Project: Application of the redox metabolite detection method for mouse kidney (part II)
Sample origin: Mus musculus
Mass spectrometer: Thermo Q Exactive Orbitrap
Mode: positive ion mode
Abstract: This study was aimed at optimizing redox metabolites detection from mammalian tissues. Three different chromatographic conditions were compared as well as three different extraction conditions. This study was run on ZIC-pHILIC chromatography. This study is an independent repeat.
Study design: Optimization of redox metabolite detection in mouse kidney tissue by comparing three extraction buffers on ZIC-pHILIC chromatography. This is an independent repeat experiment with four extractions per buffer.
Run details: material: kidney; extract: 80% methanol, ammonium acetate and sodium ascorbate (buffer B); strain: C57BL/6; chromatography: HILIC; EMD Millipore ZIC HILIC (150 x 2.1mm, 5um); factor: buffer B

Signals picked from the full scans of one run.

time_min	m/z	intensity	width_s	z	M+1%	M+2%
7.03	74.097	3.7e6	10	-	-	-
7.06	124.087	1.2e6	22	1	6	-
7.08	170.092	2.3e7	21	1	7	-
7.08	304.175	2.1e6	16	1	17	3
7.11	124.100	1.4e6	19	-	-	-
7.11	130.086	1.1e6	19	1	6	-
7.11	72.081	5.5e5	18	-	-	-
7.21	244.094	1.2e6	16	1	8	-
7.23	786.165	1.6e6	16	1	32	8
7.23	284.099	1.6e6	19	1	11	-
7.23	306.081	1.1e6	19	1	12	-
7.31	394.164	7.2e5	16	1	17	-
7.43	116.071	1.7e7	18	1	6	1
7.43	122.084	1.1e7	16	-	-	-
7.43	155.043	5.4e5	18	-	-	-
7.46	163.053	1.3e6	60	1	7	50
7.46	133.061	9.1e5	18	1	4	-
7.46	115.050	5.6e5	18	-	-	-
7.46	136.076	4.5e5	18	-	-	-
7.51	182.081	4.4e6	19	1	9	-
7.51	192.108	2.5e6	19	-	-	-
7.51	175.058	9.4e5	16	1	6	-
7.51	160.097	8.2e5	18	1	6	-
7.53	189.123	5.6e5	18	1	10	-
7.53	128.954	5.3e5	81	-	-	-
7.61	74.097	3.9e6	6	-	-	-
7.61	174.033	8.9e5	34	1	6	-
7.70	162.112	1.3e7	4	1	7	-
7.73	143.082	1.3e6	18	1	7	-
7.75	146.081	9.3e5	19	1	8	-
7.80	161.092	8.8e5	18	-	-	-
7.83	290.160	2.5e6	15	1	14	-
7.83	304.139	2.0e6	13	1	14	-
7.83	162.105	1.0e6	4	-	-	-
7.90	371.113	2.4e6	15	1	15	4
7.90	162.105	1.8e6	10	-	-	-
7.90	122.027	1.0e6	7	-	-	-
7.90	162.103	6.0e5	9	-	-	-
7.93	89.035	1.5e6	19	-	-	-
7.93	203.066	7.4e5	15	-	-	-
7.95	162.112	2.6e8	18	1	8	1
7.98	163.110	8.3e5	18	-	-	-
8.00	162.057	5.1e5	18	-	-	-
8.00	198.089	4.5e5	15	-	-	-
8.03	160.133	3.9e7	16	1	0	1
8.03	161.137	3.3e6	16	-	-	-
8.03	181.008	1.9e6	27	-	-	-
8.03	162.107	1.2e6	10	-	-	-
8.03	190.107	6.6e5	143	1	8	-
8.05	385.129	7.8e6	13	1	14	3
8.05	146.118	6.9e6	16	1	8	-
8.05	175.108	4.7e6	15	1	7	-
8.05	122.027	2.3e6	16	1	4	5
8.05	339.027	8.9e5	24	1	11	-
8.07	129.066	8.0e5	18	1	7	-
8.10	261.144	5.1e5	15	1	10	-
8.12	74.096	4.5e6	45	-	-	-
8.12	104.071	1.3e6	46	1	5	-
8.12	247.057	9.6e5	15	1	9	-
8.15	365.174	7.3e5	15	1	18	-
8.17	259.092	9.7e5	13	1	13	-
8.20	314.182	7.4e5	13	1	14	-
8.22	574.095	1.7e6	13	1	17	4
8.27	276.144	2.8e6	15	1	13	1
8.35	74.096	3.6e6	7	-	-	-
8.35	118.086	2.4e6	18	1	6	-
8.37	205.068	7.3e6	19	1	6	1
8.37	262.128	5.6e5	13	1	13	-
8.45	128.954	5.5e5	30	-	-	-
8.50	248.113	6.9e5	13	1	12	-
8.52	241.129	2.1e6	15	1	9	-
8.55	144.982	8.0e5	36	-	-	-
8.55	174.087	4.9e5	21	-	-	-
8.62	191.103	1.0e6	16	1	8	-
8.62	286.140	8.3e5	19	1	12	-
8.62	263.074	4.5e5	24	1	11	-
8.65	351.158	9.6e5	16	1	16	5
8.67	203.053	9.3e6	19	1	7	1
8.67	383.116	2.5e6	16	1	14	3
8.67	219.026	6.4e5	21	1	8	-
8.70	120.066	3.0e6	13	1	5	-
8.70	441.163	2.6e6	15	1	21	4
8.70	125.076	8.0e5	15	-	-	-
8.72	234.077	1.8e6	22	1	11	-
8.72	217.068	6.7e5	15	1	8	-
8.77	178.059	2.0e6	12	1	6	-
8.77	666.132	1.1e6	15	1	27	6
8.77	187.070	5.6e5	10	-	-	-
8.80	156.077	1.9e7	15	1	7	-
8.80	165.088	5.7e6	13	-	-	-
8.80	306.154	7.8e5	13	-	-	-
8.80	307.026	6.0e5	21	-	-	-
8.82	90.055	3.7e6	6	-	-	-
8.82	252.078	1.9e6	10	-	-	-
8.82	268.051	4.6e5	9	-	-	-
8.84	74.096	4.9e6	31	-	-	-
8.84	110.071	6.0e5	16	-	-	-
8.87	280.092	6.7e7	9	1	8	1
8.87	296.066	6.3e6	9	1	10	9
8.87	411.162	5.8e5	6	-	-	-
8.87	221.018	5.2e5	9	-	-	-
8.87	344.146	5.1e5	13	-	-	-
8.87	491.180	5.0e5	4	-	-	-
8.89	537.195	1.4e7	6	1	20	4
8.89	133.074	2.6e6	19	-	-	-
8.89	509.181	9.5e5	6	-	-	-
8.89	247.129	9.0e5	16	-	-	-
8.89	427.088	8.4e5	7	-	-	-
8.89	384.066	5.0e5	7	-	-	-
8.92	132.077	2.6e8	19	1	4	-
8.92	74.096	5.6e6	15	-	-	-
8.92	526.198	1.6e6	6	2	39	-
8.92	263.146	9.9e5	12	-	-	-
8.92	114.091	8.6e5	32	-	-	-
8.92	98.984	6.1e5	7	-	-	-
8.92	258.061	5.8e5	19	-	-	-
8.92	662.207	4.8e5	6	-	-	-
8.92	361.165	4.6e5	18	-	-	-
8.94	336.087	4.2e6	23	1	11	-
8.94	86.096	7.2e5	12	-	-	-
8.94	405.106	7.1e5	10	-	-	-
8.94	119.086	7.1e5	470	-	-	-
8.94	530.121	5.0e5	16	-	-	-
8.97	515.213	1.6e7	12	1	17	4
8.97	389.179	8.8e6	13	1	15	-
8.97	132.082	1.9e6	19	-	-	-
8.97	487.199	1.5e6	13	1	22	-
8.97	114.066	1.5e6	16	-	-	-
8.99	90.055	1.0e7	16	1	3	-
8.99	258.099	8.4e6	19	-	-	-
8.99	104.107	3.7e6	10	1	7	-
8.99	125.000	2.9e6	10	-	-	-
8.99	363.086	1.1e6	19	-	-	-
8.99	768.123	1.1e6	15	-	-	-
9.02	198.097	6.7e5	37	-	-	-
9.02	523.199	5.5e5	16	-	-	-
9.02	166.062	5.3e5	13	-	-	-
9.04	258.110	1.3e9	18	1	9	1
9.04	284.106	6.2e6	19	1	10	-
9.04	262.102	4.2e6	13	2	21	-
9.04	259.107	3.6e6	16	-	-	-
9.04	446.159	2.0e6	18	1	16	-
9.04	283.109	1.7e6	15	-	-	-
9.04	261.604	1.2e6	13	-	-	-
9.04	98.984	1.0e6	10	-	-	-
9.04	86.096	6.7e5	12	-	-	-
9.04	186.106	4.8e5	23	-	-	-
9.06	230.096	1.2e7	22	1	12	5
9.06	362.083	9.8e6	19	-	-	-
9.06	605.173	2.7e6	13	1	26	-
9.06	361.087	2.5e6	19	-	-	-
9.06	184.073	1.8e6	18	-	-	-
9.06	71.073	6.1e5	19	-	-	-
9.06	445.163	5.6e5	19	-	-	-
9.06	695.132	4.7e5	10	-	-	-
9.09	147.076	2.4e7	6	-	-	-
9.11	348.070	5.8e7	16	1	10	2
9.11	143.048	1.2e6	19	-	-	-
9.11	136.061	1.1e6	12	-	-	-
9.11	370.052	7.9e5	19	-	-	-
9.11	127.021	6.2e5	15	-	-	-
9.11	307.083	5.3e5	12	-	-	-
9.11	598.099	4.9e5	10	-	-	-
9.14	126.022	7.7e7	18	1	2	4
9.14	129.066	1.4e6	16	-	-	-
9.14	723.114	5.2e5	13	-	-	-
9.16	251.036	4.7e6	16	-	-	-
9.16	501.066	1.0e6	13	-	-	-
9.16	626.080	6.0e5	10	-	-	-
9.16	253.033	4.7e5	12	-	-	-
9.19	136.062	1.3e6	13	-	-	-
9.19	773.077	8.6e5	12	1	24	24
9.19	426.048	6.7e5	18	-	-	-
9.19	229.118	5.5e5	21	-	-	-
9.19	147.069	4.7e5	10	-	-	-
9.21	84.044	1.5e6	7	-	-	-
9.21	104.107	9.8e5	9	-	-	-
9.21	376.051	5.8e5	15	-	-	-
9.24	147.076	9.4e7	9	1	6	1
9.24	148.004	1.5e6	25	-	-	-
9.24	398.033	8.1e5	21	-	-	-
9.24	523.048	7.9e5	19	1	15	25
9.26	130.050	4.9e7	10	1	5	-
9.26	74.096	5.4e6	12	-	-	-
9.26	110.027	1.4e6	16	-	-	-
9.26	148.073	8.0e5	13	-	-	-
9.26	73.790	6.0e5	7	-	-	-
9.28	664.117	1.9e7	13	1	24	6
9.28	332.561	1.0e7	13	2	22	-
9.28	123.055	4.6e6	9	1	8	-
9.28	146.092	1.4e6	9	-	-	-
9.28	147.071	6.9e5	12	-	-	-
9.31	542.069	7.0e5	13	1	20	-
9.31	147.083	6.1e5	12	-	-	-
9.33	251.069	2.4e6	16	1	9	-
9.33	133.061	6.0e5	16	-	-	-
9.33	169.986	5.7e5	15	-	-	-
9.36	74.096	5.2e6	57	-	-	-
9.38	169.058	2.2e6	12	1	6	-
9.38	686.099	8.6e5	10	1	29	-
9.38	190.119	5.4e5	15	-	-	-
9.41	233.113	7.7e5	16	1	12	-
9.41	155.043	5.6e5	12	-	-	-
9.41	337.079	5.3e5	15	-	-	-
9.53	308.091	5.6e7	15	1	11	4
9.53	352.055	1.0e6	16	1	12	-
9.53	311.095	6.5e5	13	-	-	-
9.53	637.158	6.2e5	10	1	23	-
9.53	219.097	5.4e5	15	1	11	-
9.53	76.039	5.1e5	6	-	-	-
9.56	330.073	1.6e7	15	1	11	4
9.56	346.047	2.4e6	15	1	11	10
9.63	84.044	1.5e6	16	1	5	-
9.63	345.127	7.0e5	18	1	17	-
9.63	323.145	5.6e5	15	1	16	-
9.63	148.066	4.8e5	16	-	-	-
9.66	227.114	3.6e6	15	1	10	-
9.66	104.071	2.0e6	15	-	-	-
9.66	154.074	1.1e6	13	-	-	-
9.66	332.145	5.1e5	12	1	15	-
9.68	148.060	9.9e7	15	1	6	1
9.68	130.050	1.8e7	15	-	-	-
9.68	212.095	5.7e6	60	1	8	4
9.68	76.039	2.0e6	16	-	-	-
9.68	102.055	1.4e6	13	-	-	-
9.68	192.024	1.0e6	13	-	-	-
9.68	331.111	9.9e5	13	1	10	-
9.68	309.129	7.8e5	16	1	14	-
9.68	106.050	7.2e5	12	-	-	-
9.68	234.077	5.4e5	28	-	-	-
9.68	347.085	4.8e5	13	-	-	-
9.70	170.042	2.5e6	12	1	6	-
9.70	186.016	4.9e5	12	-	-	-
9.73	260.027	7.2e5	15	-	-	-
9.75	238.045	4.0e6	15	1	6	-
9.75	254.019	6.4e5	13	-	-	-
9.75	453.101	6.3e5	12	1	9	-
9.78	216.063	1.3e7	16	1	6	1
9.78	198.053	7.7e5	15	-	-	-
9.78	431.119	7.3e5	12	-	-	-
9.78	329.149	5.2e5	19	1	17	-
9.80	118.061	2.7e7	18	1	3	-
9.80	399.130	1.2e6	10	-	-	-
9.80	222.029	5.4e5	13	-	-	-
9.83	301.127	1.4e6	12	1	9	-
9.83	421.111	6.7e5	10	1	9	-
9.85	184.073	1.3e8	13	1	5	1
9.85	262.050	6.9e6	15	1	4	3
9.85	206.055	2.8e6	15	1	7	-
9.85	367.139	2.5e6	9	1	10	-
9.85	560.079	2.2e6	13	1	15	3
9.88	399.145	1.3e7	18	1	16	4
9.88	134.045	3.8e6	15	1	5	-
9.88	162.076	8.4e5	17	-	-	-
9.90	139.123	8.5e5	151	-	-	-
9.90	378.069	5.9e5	10	1	9	-
9.93	210.196	5.0e5	140	1	18	-
9.95	173.021	3.6e6	13	1	3	-
9.95	176.103	2.8e6	18	1	7	-
9.95	159.076	1.3e6	14	-	-	-
9.95	113.107	4.6e5	118	-	-	-
9.98	195.003	1.2e6	13	-	-	-
9.98	259.140	7.1e5	13	1	10	-
10.00	428.037	4.2e6	15	1	11	3
10.00	450.019	5.8e5	17	-	-	-
10.00	218.150	5.3e5	16	-	-	-
10.07	74.097	4.9e6	9	-	-	-
10.07	166.071	2.6e6	20	1	6	-
10.11	276.119	4.3e6	15	1	11	1
10.11	325.043	1.4e6	13	1	12	-
10.15	205.082	2.9e6	13	1	8	-
10.15	608.090	1.6e6	15	1	18	6
10.15	298.052	9.9e5	19	1	7	9
10.15	298.101	6.8e5	13	1	13	-
10.15	300.084	5.0e5	15	-	-	-
10.15	272.160	5.0e5	17	-	-	-
10.15	204.087	4.9e5	17	1	8	45
10.15	630.072	4.8e5	17	1	26	-
10.18	489.115	3.6e6	13	1	16	3
10.18	144.982	7.6e5	201	-	-	-
10.26	365.105	5.0e5	31	1	15	-
10.29	74.097	3.7e6	11	-	-	-
10.29	128.954	5.4e5	22	-	-	-
10.40	349.054	3.7e6	15	1	11	2
10.40	74.097	3.4e6	9	-	-	-
10.40	241.031	1.4e6	17	1	7	-
10.40	371.036	1.1e6	13	1	13	-
10.40	137.046	5.5e5	15	-	-	-
10.44	263.013	5.0e5	15	-	-	-
10.51	289.150	6.7e5	11	1	13	8
10.51	232.140	5.7e5	15	-	-	-
10.51	284.121	5.0e5	13	-	-	-
10.51	185.990	4.6e5	17	-	-	-
10.58	142.026	5.1e6	15	1	2	1
10.58	262.140	3.4e6	13	1	11	2
10.58	164.008	1.6e6	17	-	-	-
10.58	283.045	1.1e6	13	-	-	-
10.58	305.027	9.1e5	13	-	-	-
10.58	273.119	8.2e5	13	1	13	-
10.58	246.108	4.8e5	17	1	10	-
10.62	335.135	4.8e5	20	-	-	-
10.69	338.076	6.4e5	15	1	9	-
10.73	142.948	6.7e5	76	-	-	-
10.80	437.134	4.6e6	13	1	16	4
10.80	290.134	4.0e6	15	1	11	2
10.80	258.110	3.4e6	15	1	8	-
10.80	132.077	5.1e5	15	-	-	-
10.80	249.144	5.0e5	13	1	9	-
10.80	276.155	4.8e5	15	1	13	-
10.84	219.134	2.2e6	13	1	9	-
10.84	247.140	1.2e6	15	1	9	-
10.87	231.011	7.0e5	13	1	5	-
10.87	319.197	5.1e5	13	1	16	-
10.87	198.097	5.1e5	17	-	-	-
10.91	203.053	4.9e6	17	1	7	1
10.91	383.116	3.0e6	15	1	14	3
10.91	389.132	1.3e6	15	1	13	-
10.91	305.145	1.2e6	17	1	10	-
10.91	447.068	1.1e6	15	1	12	-
10.91	308.091	7.4e5	37	1	12	-
10.91	252.993	4.8e5	26	-	-	-
10.94	289.187	6.4e5	15	1	13	-
10.94	285.121	5.4e5	15	-	-	-
10.98	291.155	1.0e6	13	1	12	-
10.98	275.160	7.1e5	15	1	11	-
11.02	104.107	5.4e6	9	-	-	-
11.02	319.161	1.4e6	13	1	13	-
11.02	405.009	8.8e5	15	1	11	-
11.02	484.117	6.1e5	20	1	20	10
11.02	276.119	6.1e5	22	1	12	-
11.02	584.089	5.0e5	15	1	20	-
11.09	258.110	4.5e6	9	1	8	-
11.16	364.065	5.0e6	15	1	10	2
11.16	358.113	4.6e6	15	1	16	3
11.16	380.095	2.6e6	13	1	16	3
11.16	396.069	6.7e5	15	1	18	9
11.18	744.083	1.8e6	13	-	-	-
11.20	386.047	1.3e6	15	1	11	-
11.20	291.130	7.9e5	15	1	13	-
11.20	277.150	4.8e5	15	-	-	-
11.31	123.055	1.1e6	31	-	-	-
11.31	205.118	7.6e5	15	1	11	-
11.31	309.165	4.6e5	26	-	-	-
11.31	205.155	4.6e5	20	-	-	-
11.34	277.103	5.6e6	13	1	11	-
11.34	427.095	4.3e6	15	1	12	9
11.34	449.077	1.3e6	13	1	15	8
11.38	104.107	5.2e7	24	1	0	-
11.38	105.110	3.0e6	26	1	2	-
11.38	299.085	6.7e5	13	1	10	-
11.45	243.074	3.8e6	20	1	7	-
11.45	265.056	1.1e6	20	-	-	-
11.52	311.102	1.3e6	15	1	9	4
11.74	258.110	3.5e6	7	-	-	-
11.74	132.077	1.3e6	7	-	-	-
11.74	147.076	4.8e5	9	-	-	-
11.76	744.081	5.6e5	8	-	-	-
11.78	175.144	5.5e5	20	1	7	-
11.82	613.160	1.1e6	15	1	25	9
11.92	142.939	5.7e5	17	-	-	-
12.00	203.150	1.3e6	22	1	9	-
12.54	298.187	5.1e5	24	1	16	-
12.76	405.009	1.1e6	15	1	9	-
12.76	598.069	1.0e6	15	1	17	6
12.76	603.024	7.6e5	17	1	17	-
12.80	258.110	2.1e6	9	-	-	-
12.83	189.160	4.2e6	20	1	9	-
12.83	133.097	4.6e5	22	-	-	-
12.94	116.071	5.0e5	24	1	6	-
12.98	191.139	5.3e5	20	1	7	-
13.09	258.110	1.4e6	9	-	-	-
13.49	161.128	8.2e5	26	-	-	-
13.78	128.953	1.2e6	294	-	-	-
13.92	147.113	1.7e6	9	-	-	-
14.15	147.113	3.2e6	19	1	7	-
14.15	130.086	1.1e6	22	-	-	-
14.15	155.127	7.6e5	23	-	-	-
14.30	246.181	1.5e6	22	1	10	-
14.44	175.119	3.2e6	6	-	-	-
14.72	175.119	1.6e7	28	1	7	-
14.79	185.127	5.2e6	30	-	-	-
15.07	119.086	5.0e5	67	-	-	-
15.14	135.102	5.6e5	27	-	-	-
16.37	119.086	5.1e5	48	-	-	-
16.39	135.102	4.9e5	103	-	-	-
16.81	113.107	4.7e5	222	-	-	-
17.34	119.086	5.1e5	102	-	-	-
19.24	202.922	4.9e5	58	-	-	-
19.69	128.953	1.1e7	48	-	-	-
19.69	234.918	4.3e6	48	1	3	-
19.69	274.910	3.6e6	45	1	3	1
19.69	340.882	2.3e6	43	1	4	2
19.69	380.874	1.7e6	40	1	3	3
19.69	446.846	1.7e6	39	1	6	-
19.69	552.811	9.5e5	37	1	7	4
19.69	486.839	9.2e5	39	-	-	-
19.69	424.864	7.6e5	42	1	4	-
19.69	402.882	6.3e5	43	-	-	-
19.78	168.946	2.3e6	49	-	-	-
19.78	296.918	6.2e5	46	-	-	-
